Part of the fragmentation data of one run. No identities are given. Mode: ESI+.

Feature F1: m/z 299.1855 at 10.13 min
299.1828(100) 297.2742(6) 253.1734(5) 177.1008(10) 129.9838(10)

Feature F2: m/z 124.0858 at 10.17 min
124.0863(100) 121.9681(2) 116.9714(1) 83.0603(6)

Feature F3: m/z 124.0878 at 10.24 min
124.0870(100) 108.0659(1) 107.0591(1) 83.0694(1) 83.0619(1)

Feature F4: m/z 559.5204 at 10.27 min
559.5166(100) 557.8936(6) 503.0748(4) 495.3710(4) 493.9431(5) 394.0092(4) 389.0228(4) 369.1801(7) 361.2722(4) 335.0097(4) 329.0378(4) 325.1220(5) 319.2281(5) 299.0087(4) 256.9901(7) 226.9431(4) 225.1096(4) 223.1018(6) 186.9951(4) 158.9622(5) 132.9870(3) 90.9763(4)

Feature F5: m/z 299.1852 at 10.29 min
299.1840(100) 283.1780(4) 254.1947(4) 253.1749(3) 251.9580(5) 185.8882(4) 90.9767(14) 80.9431(4)

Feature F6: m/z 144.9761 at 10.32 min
131.9606(18) 123.9621(4) 121.9658(100) 117.9703(3) 117.9573(2) 114.9563(2) 105.9769(2)

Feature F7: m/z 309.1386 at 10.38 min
307.1653(100) 306.1588(72) 274.9233(69) 268.9647(53) 249.2669(58) 240.9661(44) 193.1984(83) 184.9957(47) 148.9604(50) 140.9749(89) 140.9056(44) 130.0218(72) 115.9505(61) 90.9755(100)

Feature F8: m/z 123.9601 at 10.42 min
123.9590(41) 115.9640(41) 105.9514(67) 83.0594(100)

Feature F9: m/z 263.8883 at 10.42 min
262.1794(7) 262.1330(100) 240.8767(5) 234.9069(5) 212.8748(6)

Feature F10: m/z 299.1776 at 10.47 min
270.9714(38) 257.1375(33) 255.1568(52) 253.1867(52) 252.8833(37) 238.1408(50) 231.0689(100) 214.9872(35) 200.1113(40) 198.0603(38) 184.8880(46) 167.9923(38)

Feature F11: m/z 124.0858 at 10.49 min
124.0870(100) 97.0687(1) 84.0631(1) 83.0609(1)
